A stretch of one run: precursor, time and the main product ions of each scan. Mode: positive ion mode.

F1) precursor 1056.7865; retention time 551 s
# S over 33%
537.3975,538.4013,539.3981
# M 8 to 33%
540.3988
# W up to 8%
541.3985

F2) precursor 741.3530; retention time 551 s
# S over 33%
158.9647,184.8751,211.1738,225.1206,226.9551,228.9652,251.2412,258.0569,261.2158,277.7660,295.0979,306.9068,322.8871,352.7856,352.8529,356.0605,362.9322,427.1986,460.8743,472.3575,571.4055,578.3439,670.3069,737.4830,737.5253,738.5226
# M 8 to 33%
162.9918,265.9690,314.9822,538.4085,542.3123,577.3583,606.0460,698.2162,739.5037,739.7094

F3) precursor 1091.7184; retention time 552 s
# S over 33%
577.3361,578.3371,579.3351
# M 8 to 33%
240.9597,242.9581,409.1474,410.1469,411.1406,412.1498,580.3411
# W up to 8%
169.8387,170.9299,224.9500,226.9599,243.9689,265.9588,290.9070,294.8205,303.9115,307.1573,308.8937,343.8517,360.1573,404.3718,409.0197,545.6117,554.9774,575.4368,577.2542,578.2567,580.4161,580.9496,581.3362,581.3539,606.8046,728.7926

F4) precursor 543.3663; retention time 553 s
# S over 33%
130.0888,162.9350,164.9318,180.9455,331.1290,540.4041
# M 8 to 33%
122.9701,135.0059,141.1518,160.9221,166.9332,188.9289,192.9773,204.9866,214.9705,218.9881,222.9962,231.0101,233.0140,234.9466,234.9979,247.0345,249.0279,250.0308,253.9929,261.0320,273.0491,312.0215,329.1331,332.1032,332.1322,403.1440,422.1694,509.1706,541.4150,541.4427

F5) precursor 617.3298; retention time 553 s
# S over 33%
162.9372,186.9498,240.9613,242.9604,329.1055,577.3300,579.3382
# M 8 to 33%
127.0108,131.0576,152.9959,153.0230,157.0300,164.9319,164.9488,170.9457,180.9428,208.0298,216.9835,218.9778,218.9978,220.9752,233.0027,234.9524,236.9740,259.0357,261.0302,276.0962,287.0601,327.0844,331.1069,331.1421,407.1943,409.1493,410.1519,422.1817,578.3480

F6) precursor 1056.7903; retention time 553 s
# S over 33%
537.3951,538.3983,539.3993
# M 8 to 33%
540.3978
# W up to 8%
541.3937

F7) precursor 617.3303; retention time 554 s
# S over 33%
162.9391,168.9355,186.1759,186.9507,216.9838,218.9965,220.9901,222.9380,222.9883,232.9998,234.9586,240.9609,242.9607,247.0283,301.0782,329.1094,331.1074,335.3280,409.1481,577.3331,578.3677,579.3340,588.8335
# M 8 to 33%
127.9928,172.0661,173.0597,174.9763,183.0013,184.9342,194.9592,196.9344,208.9809,211.9792,224.9364,245.0229,391.1870

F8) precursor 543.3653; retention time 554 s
# S over 33%
116.8678,133.8497,162.9330,164.9283,180.9463,183.0552,186.9942,220.9960,236.9586,245.0095,319.8464,329.1015,331.1055,331.1438,331.8202,540.4018,541.3801
# M 8 to 33%
118.9816,134.9550,141.9900,147.0768,168.9915,202.9724,204.9654,210.9794,216.9828,217.0297,220.9764,228.9857,247.0296,249.0371,287.0647,401.1522,403.1437,407.1499,541.3427

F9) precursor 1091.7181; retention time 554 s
# S over 33%
409.1487,577.3353,579.3354,580.3397
# M 8 to 33%
145.9037,226.9530,240.9580,242.9567,392.2883,410.1583,411.1478,578.3325,598.3327
# W up to 8%
109.8816,126.0749,244.9490,244.9926,283.9861,287.1172,379.4185,388.4739,398.8832,412.1517,439.8322,514.0772,517.4582,535.7264,538.3861,543.3682,576.4343,577.2270,578.5436,579.4535,581.3277,840.5818,981.9842

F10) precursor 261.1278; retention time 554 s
# S over 33%
142.9759,245.1234
# M 8 to 33%
121.9459,193.0851,220.8640,254.1545,258.1138

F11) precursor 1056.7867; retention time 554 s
# S over 33%
537.3949,538.3987,539.3978
# M 8 to 33%
540.3976
# W up to 8%
541.3963

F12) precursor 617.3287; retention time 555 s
# S over 33%
116.9303,151.0009,158.9964,159.0140,162.9762,167.0155,170.9428,172.9681,186.9534,190.9450,198.0617,202.9648,205.0093,206.9834,216.9878,218.9999,223.0940,226.9454,232.9664,235.0490,240.9602,241.1110,242.9568,249.0215,306.2126,329.1110,336.1304,404.1610,409.1439,410.1582,411.1527,538.4110,570.3058,572.2991,577.3384,615.1825

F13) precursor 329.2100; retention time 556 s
# S over 33%
134.9406,162.9335,164.9333,180.9466,182.9400
# M 8 to 33%
104.9335,108.9240,118.9302,125.9855,139.0081,143.9104,143.9462,144.9916,146.9316,147.9278,150.9251,169.0511,181.0385,183.9368,185.0669,186.9491,190.9120,190.9429,190.9807,198.9619,203.8795,216.9881,218.9722,222.9959,232.0105,241.0090,245.0113,254.9675,273.0554,275.0454,296.1171

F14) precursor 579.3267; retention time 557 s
# S over 33%
100.1313,168.9361,184.8801,242.9727,243.9653,401.4353,409.1502,411.1307,456.2873,577.3352
# M 8 to 33%
186.9480,196.9429,220.9262,240.9656,241.1789,241.9523,282.2767,398.0529,410.1433,438.7519,484.3575,576.3724,577.3808,579.3339
# W up to 8%
433.7054

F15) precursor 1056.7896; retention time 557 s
# S over 33%
537.3950,538.3986,539.3958
# M 8 to 33%
540.4017

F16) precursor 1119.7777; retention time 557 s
# S over 33%
537.3920,538.3945,539.3942
# M 8 to 33%
165.9215,226.9424,226.9693,243.9346,245.0082,252.9978,278.2565,320.8867,329.8256,330.9435,331.8492,387.8270,400.1802,421.2251,441.1022,468.8117,484.8394,488.7872,526.7310,530.7125,537.2570,537.5477,603.5436,646.1793,649.7408,658.7055,677.7617,688.5245,692.8188,754.6139,848.5988,878.5667,1021.7394

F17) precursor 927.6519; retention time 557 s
# S over 33%
106.9555,210.1911,226.9574,308.9142,404.2276,406.2910,449.8818,537.3959,538.4023,546.9791,637.7729,728.7924,741.6469,822.7606,847.5266,923.9642,924.0518
# M 8 to 33%
148.9389,230.9506,235.0916,262.8938,351.9853,388.8506,413.2529,522.8190,539.3889,540.3986,583.6389,595.1483,662.6958,694.7008,710.9146,776.2257,791.0176,833.6260,922.9974

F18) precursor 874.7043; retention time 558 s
# S over 33%
537.3907,538.3942
# M 8 to 33%
107.9685,158.9662,218.9191,226.9453,235.9101,243.9469,265.9684,288.9006,293.8847,297.9315,298.9458,324.6805,357.1533,363.1209,365.1398,441.8339,537.2161,537.5198,539.2424,539.3856,539.4319,539.7093,545.2395,573.7090,626.0505,626.5586,668.7089,684.1237,776.5693,866.5673
# W up to 8%
206.0621,357.0978,359.1684,698.6773

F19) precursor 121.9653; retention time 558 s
# S over 33%
106.0651
# M 8 to 33%
108.0740
# W up to 8%
107.0734

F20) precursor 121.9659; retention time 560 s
# S over 33%
106.0599,107.0728

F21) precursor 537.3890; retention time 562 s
# S over 33%
537.3925
# M 8 to 33%
182.8640,432.3303
# W up to 8%
106.1398,134.0778,136.9950,144.9710,153.0007,160.9675,162.9025,173.0571,179.0009,216.9828,218.8867,218.9809,221.9568,235.0123,255.9886,267.0861,298.8873,314.1589,319.0993,369.2193,369.3713,374.7806,375.8232,376.8255,396.6920,403.1758,411.3655,433.9458,441.4951,500.4370,510.0239,521.9592,532.3183

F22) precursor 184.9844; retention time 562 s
# S over 33%
98.8785,100.9595,101.0835,101.9478,114.9567,119.9605,125.9877,126.9663,127.9726,128.0334,128.9629,130.9550,132.9532,152.0617,168.9993,170.9610
# M 8 to 33%
97.9662,97.9899,98.9657,100.9335,112.9635,116.9475,116.9712,118.9382,118.9664,129.9639,131.9728,132.9716,133.9511,157.0748,158.9562,169.0743

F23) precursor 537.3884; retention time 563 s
# S over 33%
537.3919
# M 8 to 33%
96.8624,123.0894,129.8234,157.1349,161.8679,162.1061,182.9478,193.9991,214.9194,247.9269,251.0865,266.0273,267.9199,290.9311,301.8404,306.9658,354.8144,361.8900,366.8898,368.8328,376.8339,380.2842,381.8110,382.8034,388.8551,403.3177,406.3116,434.8217,450.3089,471.2806,474.7782,476.8186,494.2549,495.8093,526.6495

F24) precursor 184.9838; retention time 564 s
# S over 33%
98.9618,101.9526,114.9557,116.0733,116.9735,118.9427,118.9669,119.9825,122.9393,126.9651,127.9773,128.9562,134.9321,141.9879,155.0554,159.9089
# M 8 to 33%
97.9704,137.9613,150.9546,163.9663,170.0516,171.9777

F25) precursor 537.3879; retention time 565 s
# S over 33%
537.3953
# M 8 to 33%
156.0813,175.9863,179.0038,194.9705,197.0939,204.8899,227.0056,250.9368,261.3184,271.8697,275.8914,284.9163,291.7871,327.2934,334.3160,335.9082,339.7639,340.2851,344.7383,358.7956,369.2069,370.2157,376.8647,383.8437,388.8158,394.9898,395.4884,403.8800,404.4722,416.2938,451.7713,474.9646,482.7649,508.7758,526.6859

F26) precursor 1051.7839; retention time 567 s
# S over 33%
537.3965
# M 8 to 33%
132.1102,158.9740,277.1357,282.1347,327.3474,333.2033,338.8803,396.9701,413.8766,420.0051,476.6881,484.8355,537.6544,538.3979,538.4468,539.4155,540.4172,540.5426,615.3510,642.3507,665.2351,844.9163,867.0430,879.2816,943.9641,1032.4691
# W up to 8%
132.9029,424.1431,523.8167,525.1750,537.1423,541.4499,621.6520,746.4197,883.5418

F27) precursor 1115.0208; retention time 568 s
# S over 33%
194.0361,196.0334
# M 8 to 33%
126.8988,131.8656,148.9755,175.9731,176.0177,178.0253,190.0058,192.0242,195.0309,197.0465,204.0304,216.9244,260.1615,557.7899,788.8483,803.4152,923.3029,949.8220,1005.7465,1041.8594,1110.4113
# W up to 8%
180.2336,194.7677,196.0754,315.2787,632.3369,764.3395,845.9407,1000.5460,1025.9183,1077.9360

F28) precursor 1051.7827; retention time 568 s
# S over 33%
537.3898,538.3964
# M 8 to 33%
129.0558,288.9755,397.7636,489.0606,506.8966,539.3916,553.6330,645.7855,737.1506,794.5940,827.5812,831.7662,861.7301,867.6235,871.7027,871.7908,922.0295
# W up to 8%
537.0317,539.0121,542.0569,543.0211,543.9027,888.5659

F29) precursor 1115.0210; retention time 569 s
# S over 33%
194.0362,196.0349
# M 8 to 33%
114.1195,132.9878,133.9398,151.0084,178.0279,195.0354,210.9336,850.0905,850.1950,869.5181,899.3008
# W up to 8%
97.0420,171.9959,188.0165,192.0276,192.2400,437.8608,659.5596,810.9754,814.2661,838.9336,873.5723,885.5960,902.1022

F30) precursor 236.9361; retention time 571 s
# S over 33%
114.0004,150.9130,160.9059,183.9154,194.9427,195.8970,200.8554,230.9508
# M 8 to 33%
113.9601,131.0007,155.9768,167.9248,172.8662,185.9236,217.8693

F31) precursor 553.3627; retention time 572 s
# S over 33%
113.9622,115.9611,153.9847,165.0179,246.8655,247.9361,263.7951,282.7199,282.8475,352.8374,371.3289,376.7254,379.7873,387.8900,447.7149,453.2656,467.7439,493.7901,496.6069,500.7225,501.9703,530.7861,551.3077
# M 8 to 33%
117.9549,186.9481,193.2318,249.0028,276.8673,312.7392,319.7577,326.8901,380.7537,395.8405,397.2713,446.0446,545.9606

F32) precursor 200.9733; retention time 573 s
# S over 33%
97.9368,101.9479,102.9451,128.9472,131.9684,132.9786,146.9611,149.9902,150.9183,161.0156
# M 8 to 33%
112.9573,113.9643,115.9703,117.9465,129.9504,160.0875,169.0719

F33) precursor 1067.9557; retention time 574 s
# S over 33%
106.9494,164.9856,166.9841,845.4892,1002.0133,1067.9625
# M 8 to 33%
104.9499,146.9829,174.9765,176.9787,226.9486,241.8628,588.0812,856.5147,922.0212,923.0367,944.8905,967.4394,983.9449,1003.9739,1011.9162,1049.8984,1053.6293

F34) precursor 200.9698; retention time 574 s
# S over 33%
96.9447,108.9345,114.9908,115.9787,125.9656,128.9510,129.0580,130.9643
# M 8 to 33%
97.0270,97.9684,112.9552,113.9643,113.9835,131.9778,132.9832,140.9439,149.9951,155.9868,173.9644,176.9805,195.9166
# W up to 8%
126.0192

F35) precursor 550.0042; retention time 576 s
# S over 33%
113.9643,116.9594,126.9660,168.9373,184.9559,193.0520,226.9035,229.9159,244.9148,246.9123,247.9486,268.9318,272.8318,275.8911,289.9641,315.2254,319.9462,322.8471,332.8471,332.9343,342.9333,347.9457,347.9865,363.7928,373.1989,396.2325,413.9371,415.7897,415.9033,417.8010,430.3382,433.9253,453.9691,520.6644,526.2881,548.4186

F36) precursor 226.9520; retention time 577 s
# S over 33%
97.9670,98.9597,101.9539,103.9450,113.9653,114.9480,120.9545,134.9712,136.9555,138.9664,141.9545,145.9254,154.8850,155.9765,156.9751,160.9600,163.9432,167.9144,172.8792,177.9083,196.8536,198.0590,198.0786,212.8717,225.1500
# M 8 to 33%
100.9275,105.0151,105.0804,115.9467,128.9517,167.0567,203.9307,215.8673

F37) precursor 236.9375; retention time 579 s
# S over 33%
104.9621,164.1012,165.9036,168.9243,168.9786,198.9422,199.8697,201.9205,217.8662
# M 8 to 33%
112.9847,176.9167,189.9424,219.8861
# W up to 8%
165.0075

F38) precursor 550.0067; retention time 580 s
# S over 33%
95.0120,102.9389,113.9600,115.9613,117.9613,127.0108,127.8961,151.0131,155.9842,161.0307,166.0343,166.9435,215.9433,250.9001,306.8922,342.9370,348.9821,370.8226,377.8424,385.4554,391.2327,394.7442,416.9348,453.7740,466.1653,484.1954
# M 8 to 33%
119.9540,219.9599,229.9204,386.8791,403.2478,411.8824,432.5167,433.9459,437.9644,513.7435

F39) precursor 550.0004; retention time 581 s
# S over 33%
115.9613,133.9723,159.0340,211.0663,254.8308,258.9779,330.8239,330.9543,343.1765,350.8921,359.1497,366.7444,378.8218,403.2797,408.8424,411.3211,431.7223,433.8008,466.7498,467.7350,480.8028
# M 8 to 33%
115.0824,162.0627,194.0349,229.9234,243.0215,250.9158,377.8076,387.1531,394.4120,427.2841,430.8295,445.7794,470.5370,484.3048,545.9509

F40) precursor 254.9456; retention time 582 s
# S over 33%
102.0161,112.8557,122.9744,149.0117,163.9074,166.9074,167.9169,168.9268,183.9098,184.9613,185.9370,192.8832,192.9275,198.9225,201.9205,212.0766,212.9616,239.0601,250.8527
# M 8 to 33%
187.9316,190.8743,202.0167,204.9238

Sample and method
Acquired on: maXis
This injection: material: natural product library compound MLS001140964; run type: standard; method: Bruker maXis qTOF, positive ESI, C18 reversed phase LC-MS/MS
Data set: NIH Natural Products Library
